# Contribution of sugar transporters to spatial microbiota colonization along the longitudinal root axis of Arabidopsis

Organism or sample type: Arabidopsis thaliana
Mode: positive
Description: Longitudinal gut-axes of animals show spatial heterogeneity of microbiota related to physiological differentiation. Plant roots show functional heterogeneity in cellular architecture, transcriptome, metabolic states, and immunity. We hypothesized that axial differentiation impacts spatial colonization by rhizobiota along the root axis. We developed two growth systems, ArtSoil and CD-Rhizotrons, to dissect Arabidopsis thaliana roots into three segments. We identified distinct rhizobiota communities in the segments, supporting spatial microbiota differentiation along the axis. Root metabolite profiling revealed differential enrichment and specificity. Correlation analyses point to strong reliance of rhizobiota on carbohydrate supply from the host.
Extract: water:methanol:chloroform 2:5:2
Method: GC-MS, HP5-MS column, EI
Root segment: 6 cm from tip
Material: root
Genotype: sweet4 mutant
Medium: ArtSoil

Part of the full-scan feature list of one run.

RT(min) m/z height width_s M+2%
6.87 82.1 1.6e4 2 -
6.87 139.1 1.5e4 2 -
6.87 96.1 1.1e4 2 -
6.87 81.0 9.7e3 2 -
6.87 122.1 9.4e3 2 -
6.87 95.1 9.4e3 2 -
6.87 67.1 9.0e3 2 -
6.87 123.1 7.3e3 1 -
6.87 141.1 6.8e3 2 -
6.87 111.1 5.3e3 2 -
6.87 112.1 4.8e3 2 -
6.87 68.1 4.6e3 2 -
6.87 108.0 4.4e3 2 -
6.87 93.0 4.2e3 2 -
6.87 101.0 3.3e3 2 -
6.87 113.1 2.3e3 2 -
6.87 65.0 1.9e3 2 -
6.87 126.1 1.4e4 2 -
6.87 124.1 1.1e4 1 -
6.87 138.1 8.4e3 2 -
6.87 94.1 7.0e3 2 -
6.87 80.0 6.2e3 2 -
6.87 140.1 3.0e3 2 -
6.87 114.0 2.9e3 2 -
6.87 121.1 2.7e3 2 -
6.87 109.0 2.3e3 2 -
6.91 325.1 1.4e4 1 23
6.91 207.0 7.6e3 2 16
6.91 265.0 5.1e3 1 -
6.91 249.0 3.6e3 1 -
6.91 192.9 2.8e3 2 -
6.91 191.0 2.7e3 2 -
6.91 267.0 1.8e3 2 23
6.92 228.0 1.2e4 1 5
6.92 129.0 4.7e3 1 -
6.93 65.0 2.0e3 2 -
6.93 87.1 1.7e4 2 -
6.93 139.1 1.5e4 1 -
6.93 82.1 1.4e4 2 -
6.93 96.1 1.2e4 1 -
6.93 124.1 1.1e4 1 -
6.93 81.1 9.9e3 1 -
6.93 67.0 9.0e3 2 -
6.93 138.1 8.5e3 1 -
6.93 122.1 7.6e3 1 -
6.93 95.1 7.3e3 1 -
6.93 141.1 7.3e3 2 -
6.93 123.1 7.1e3 1 -
6.93 80.1 7.1e3 2 -
6.93 68.1 5.2e3 2 -
6.93 111.1 4.9e3 1 -
6.93 112.1 4.5e3 2 -
6.93 70.0 4.4e3 2 -
6.93 93.0 4.1e3 2 -
6.93 121.1 3.7e3 1 -
6.93 105.0 3.7e3 2 -
6.93 140.1 3.1e3 2 -
6.94 126.0 1.4e4 2 -
6.94 94.1 6.3e3 1 -
6.94 108.0 3.9e3 2 -
6.94 101.0 3.0e3 2 -
6.94 114.1 2.5e3 2 -
6.95 115.0 3.3e3 4 -
6.96 100.0 2.7e3 5 -
6.97 251.1 1.1e4 2 -
6.97 113.0 7.1e3 2 -
6.97 182.0 2.0e3 3 -
6.98 171.0 8.2e3 2 -
6.98 112.0 2.5e3 2 -
6.98 210.0 8.6e3 2 -
6.98 68.1 7.5e3 2 -
6.98 114.0 4.5e3 2 -
6.98 109.0 4.4e3 2 -
6.98 99.0 3.0e3 2 -
6.98 252.0 2.6e3 2 -
6.98 195.0 2.5e3 2 -
6.99 212.1 6.6e3 2 5
6.99 143.0 4.7e3 3 -
6.99 156.0 4.5e3 2 28
6.99 220.1 4.5e3 2 -
6.99 161.0 2.3e3 2 -
6.99 120.0 2.2e3 2 -
6.99 206.0 1.9e3 1 -
6.99 102.0 3.0e3 2 -
7.00 190.1 6.2e3 2 -
7.00 175.0 2.4e3 2 -
7.00 219.0 3.4e3 1 -
7.00 116.0 2.1e3 4 -
7.00 191.0 2.0e3 2 -
7.00 145.0 2.1e3 2 -
7.01 204.1 2.9e3 1 -
7.01 173.0 2.4e3 1 -
7.01 189.0 2.3e3 1 -
7.03 125.0 8.0e3 1 -
7.03 169.0 4.8e3 1 -
7.03 95.0 2.1e3 2 -
7.03 225.0 4.2e3 2 -
7.03 221.0 2.9e3 2 -
7.03 205.0 2.5e3 1 -
7.06 151.0 2.0e3 2 -
7.06 92.0 1.8e3 2 -
7.07 150.0 7.1e3 2 -
7.07 122.0 2.0e3 2 -
7.12 61.0 1.7e4 2 -
7.12 71.1 1.5e4 2 -
7.12 158.0 1.2e4 1 -
7.12 176.0 1.1e4 1 -
7.12 99.1 8.2e3 2 -
7.12 151.0 6.0e3 2 -
7.12 189.1 5.8e3 1 -
7.12 165.0 4.9e3 2 -
7.12 143.0 4.5e3 4 -
7.12 128.0 1.8e3 2 -
7.12 144.0 1.6e4 1 -
7.12 188.0 1.2e4 2 -
7.12 164.1 1.1e4 1 -
7.12 85.1 9.0e3 3 -
7.12 114.0 6.4e3 2 -
7.12 113.0 6.2e3 2 -
7.12 129.0 4.6e3 2 -
7.12 137.0 1.9e3 2 -
7.14 177.0 5.0e3 2 15
7.15 81.0 1.1e4 1 -
7.15 111.0 8.4e3 1 -
7.15 83.0 2.4e3 2 -
7.16 216.0 3.6e3 1 -
7.16 231.1 3.3e3 2 -
7.16 142.1 1.6e4 2 -
7.16 113.0 6.8e3 2 -
7.16 84.1 3.7e3 2 -
7.16 98.0 3.0e3 2 -
7.16 112.0 2.9e3 2 -
7.20 101.0 8.0e3 2 -
7.20 129.0 5.6e3 2 -
7.20 116.0 4.4e3 1 -
7.20 173.0 4.3e3 2 -
7.20 160.0 2.4e3 2 -
7.21 111.1 2.9e3 2 -
7.25 137.0 2.9e3 1 -
7.27 86.1 1.4e4 1 -
7.27 165.0 2.0e3 2 -
7.28 267.0 6.8e3 1 15
7.28 355.1 7.1e3 2 27
7.28 152.0 5.3e3 2 16
7.32 71.1 7.4e3 3 -
7.32 85.1 6.3e3 2 -
7.33 191.0 2.7e3 2 -
7.36 201.1 2.1e3 2 -
7.38 117.0 1.0e4 2 -
7.38 187.1 1.7e4 1 6
7.38 132.0 4.6e3 2 -
7.38 129.0 3.5e3 2 -
7.38 95.0 2.0e3 2 -
7.40 128.0 3.6e3 1 -
7.42 266.9 5.2e3 1 15
7.42 355.0 5.1e3 1 23
7.43 115.0 2.8e3 2 -
7.43 159.0 2.7e3 1 -
7.43 216.1 1.2e4 1 11
7.43 188.1 1.0e4 1 10
7.43 179.0 2.5e3 3 -
7.44 114.1 5.4e3 1 -
7.44 231.1 2.1e3 1 -
7.44 101.0 1.8e3 4 -
7.44 146.0 5.4e3 2 -
7.44 102.0 2.7e3 2 -
7.44 116.0 2.6e3 2 -
7.46 178.0 2.4e3 2 -
7.46 112.0 2.0e3 3 -
7.46 165.1 1.0e4 2 8
7.46 106.0 4.8e3 2 -
7.46 195.0 4.3e3 1 8
7.46 82.5 2.4e3 1 -
7.50 89.0 3.1e3 2 -
7.51 189.0 2.5e3 2 -
7.51 70.1 1.2e4 2 -
7.51 87.0 2.1e3 3 -
7.52 207.0 1.4e4 2 12
7.52 86.1 1.1e4 2 -
7.52 249.0 8.0e3 1 -
7.52 191.0 4.4e3 1 -
7.52 250.9 3.8e3 1 -
7.52 193.0 2.4e3 1 -
7.52 204.9 1.9e3 1 -
7.52 265.0 1.4e4 1 25
7.52 187.1 4.2e3 2 -
7.54 355.1 2.5e3 2 -
7.54 68.1 3.2e3 2 -
7.54 82.0 2.5e3 2 -
7.55 97.1 4.8e3 2 -
7.55 109.0 2.8e3 2 -
7.55 81.0 1.9e3 3 -
7.55 137.0 2.3e3 2 -
7.55 124.1 2.1e3 2 -
7.55 135.0 8.0e3 2 -
7.56 133.0 1.5e4 2 -
7.56 211.0 1.2e4 1 9
7.56 195.0 7.3e3 1 15
7.56 98.0 5.7e3 2 -
7.56 89.0 4.3e3 2 -
7.56 119.0 3.1e3 2 -
7.56 120.9 2.0e3 2 -
7.56 256.1 1.3e4 1 11
7.58 166.0 2.6e3 2 -
7.59 151.0 3.4e3 2 -
7.64 185.0 2.2e3 2 -
7.67 103.0 1.5e4 2 -
7.67 86.0 1.2e4 1 -
7.67 191.1 1.1e4 1 14
7.67 104.0 7.7e3 2 -
7.67 100.0 6.7e3 1 -
7.67 99.0 6.4e3 2 -
7.67 88.0 3.5e3 2 -
7.67 61.0 3.4e3 2 -
7.67 120.0 2.1e3 2 -
7.67 172.0 2.0e3 1 -
7.67 102.0 1.5e4 1 -
7.67 146.1 1.2e4 2 -
7.67 72.1 1.1e4 2 -
7.67 119.0 1.0e4 1 -
7.67 101.0 5.6e3 2 -
7.67 171.0 5.2e3 1 -
7.67 116.0 4.5e3 1 -
7.67 162.0 4.4e3 1 -
7.67 105.0 4.3e3 2 -
7.67 176.0 4.1e3 1 -
7.67 189.0 2.3e3 2 -
7.67 87.0 2.2e3 3 -
7.68 115.0 2.5e3 3 -
7.68 227.0 3.0e3 1 -
7.69 253.0 9.0e3 1 10
7.69 225.0 3.6e3 1 -
7.69 237.0 2.7e3 1 -
7.71 216.1 5.6e3 1 -
7.71 188.0 5.3e3 1 -
7.71 172.0 2.9e3 1 -
7.72 231.1 1.9e3 1 -
7.73 128.0 2.2e3 3 -
7.73 170.2 1.7e4 1 -
7.73 84.1 1.5e4 2 -
7.73 99.1 1.5e4 1 -
7.73 98.1 1.4e4 2 -
7.73 113.1 1.3e4 2 -
7.73 112.1 1.1e4 1 -
7.73 83.1 6.9e3 2 -
7.73 141.1 5.9e3 2 -
7.73 97.0 3.9e3 2 -
7.73 82.0 2.1e3 2 -
7.75 126.0 1.1e4 4 -
7.75 140.0 3.3e3 4 -
7.76 139.0 7.6e3 2 -
7.78 117.0 5.0e3 2 -
7.78 201.1 3.2e3 2 -
7.80 143.0 2.5e3 2 -
7.80 112.0 9.1e3 2 -
7.80 181.0 7.0e3 2 -
7.80 82.0 2.6e3 2 -
7.82 169.0 4.2e3 1 -
7.85 84.1 2.5e3 2 -
7.86 85.1 7.2e3 2 -
7.86 89.0 2.1e3 2 -
7.88 113.0 2.9e3 2 -
7.89 71.1 1.1e4 2 -
7.89 98.1 4.1e3 2 -
7.89 112.1 3.2e3 2 -
7.89 99.0 3.0e3 2 -
7.92 91.0 4.8e3 2 -
7.92 63.0 3.5e3 2 -
7.92 86.0 2.7e3 2 -
7.92 198.0 2.3e3 2 -
7.92 72.0 1.0e4 2 -
7.92 285.1 1.0e4 1 6
7.92 118.0 5.9e3 2 -
7.92 116.0 4.5e3 2 -
7.92 108.0 3.9e3 2 -
7.92 143.0 3.0e3 2 -
7.92 88.0 2.7e3 2 -
7.92 195.0 2.3e3 1 -
7.93 83.1 3.5e3 2 -
7.93 95.0 1.9e3 6 -
7.93 215.1 8.5e3 1 11
7.93 132.0 6.5e3 2 -
7.93 145.0 1.8e3 2 -
7.96 369.1 9.8e3 1 26
7.96 265.0 3.0e3 1 27
7.96 248.9 1.9e3 1 -
7.96 117.0 1.1e4 2 -
7.97 156.0 8.4e3 1 -
7.98 71.1 1.1e4 1 -
7.98 99.1 2.2e3 2 -
7.98 140.1 2.0e3 1 -
7.98 85.1 9.1e3 1 -
7.98 70.0 5.2e3 2 -
7.98 141.1 3.3e3 2 -
7.99 128.0 2.3e3 2 -
7.99 100.0 4.7e3 2 -
7.99 101.0 2.2e3 1 -
7.99 246.1 2.1e3 1 -
8.03 169.0 1.1e4 1 -
8.03 170.0 2.9e3 1 -
8.03 193.1 5.4e3 2 6
8.04 133.0 8.7e3 2 -
8.04 87.0 2.4e3 2 -
8.04 105.0 4.7e3 2 -
8.07 169.0 1.3e4 1 -
8.07 98.0 1.8e3 2 -
8.09 227.0 7.2e3 2 -
8.09 217.0 2.8e3 2 -
8.10 270.0 4.0e3 2 14
8.10 243.0 2.2e3 1 17
8.10 255.0 8.7e3 1 9
8.12 111.0 2.0e3 2 -
8.15 180.0 5.5e3 1 -
8.15 379.1 4.0e3 1 -
8.15 322.0 1.9e3 1 -
8.16 207.0 1.1e4 2 -
8.16 265.0 8.0e3 1 -
8.16 249.0 5.6e3 1 -
8.16 266.0 2.8e3 1 -
8.16 267.0 2.1e3 2 17
8.16 193.0 1.9e3 1 17
8.17 74.0 1.0e4 2 -
8.17 100.0 8.0e3 2 -
8.17 87.0 7.5e3 1 -
8.17 64.0 2.9e3 2 -
8.17 100.9 2.4e3 2 -
8.18 146.1 1.2e4 2 -
8.18 66.0 1.1e4 2 -
8.18 186.0 5.7e3 2 -
8.18 132.0 5.5e3 2 -
8.18 204.1 4.7e3 1 -
8.18 114.0 2.8e3 2 -
8.18 157.0 2.8e3 2 -
8.18 155.0 2.4e3 3 -
8.19 174.1 9.0e3 2 -
8.21 209.0 2.2e3 1 -
8.21 96.0 2.4e3 2 -
8.22 221.0 2.1e3 2 23
8.25 144.0 2.4e3 2 -
8.26 248.0 4.1e3 2 15
8.27 180.1 1.3e4 2 -
8.27 103.0 1.2e4 2 -
8.27 101.0 8.6e3 2 -
8.27 191.1 6.0e3 2 -
8.27 145.0 3.3e3 2 -
8.28 106.0 6.6e3 2 -
8.28 88.0 4.0e3 1 -
8.28 95.0 2.3e3 2 -
8.28 235.1 2.2e3 1 -
8.28 100.0 5.9e3 4 -
8.28 89.0 3.1e3 2 -
8.28 61.0 2.4e3 2 -
8.28 205.0 2.3e3 2 -
8.31 98.0 2.3e3 3 -
8.32 231.0 1.9e3 1 -
8.32 194.0 5.0e3 1 -
8.32 228.0 4.5e3 2 -
8.33 211.0 3.6e3 1 -
8.33 243.0 1.8e3 1 -
8.33 336.0 1.4e4 1 11
8.33 241.0 6.2e3 1 -
8.33 242.1 4.7e3 2 -
8.33 227.0 3.5e3 1 -
8.33 225.0 2.5e3 1 -
8.35 113.1 3.8e3 2 -
8.36 144.0 2.2e3 2 -
8.37 217.0 4.7e3 2 12
8.39 140.1 2.0e3 2 -
8.42 65.0 1.3e4 2 -
8.42 66.0 1.1e4 2 -
8.42 80.0 1.1e4 2 -
8.42 115.0 1.0e4 2 -
8.42 119.1 9.0e3 2 -
8.42 105.0 8.7e3 2 -
8.42 128.0 7.3e3 1 -
8.42 64.1 5.2e3 2 -
8.42 145.1 4.8e3 2 -
8.42 118.0 3.5e3 4 -
8.42 160.1 2.2e3 2 -
8.42 159.1 5.7e3 2 -
8.42 103.0 5.4e3 4 -
8.42 104.0 1.9e3 2 -
8.43 143.0 2.1e3 2 -
8.44 146.1 4.2e3 2 -
8.44 113.1 3.9e3 3 -
8.44 100.0 3.3e3 2 -
8.44 219.1 2.7e3 2 -
8.45 144.0 4.5e3 2 -
8.45 234.0 2.1e3 1 -
8.45 71.1 1.5e4 2 -
8.45 99.1 6.8e3 2 -
8.45 70.0 5.4e3 3 -
8.45 84.1 5.2e3 2 -
8.45 141.1 4.3e3 2 -
8.45 66.9 2.5e3 5 -
8.46 155.1 2.9e3 2 -
8.46 61.0 2.1e3 2 -
8.46 145.0 4.2e3 1 -
8.46 97.0 2.6e3 2 -
8.46 129.0 7.2e3 2 -
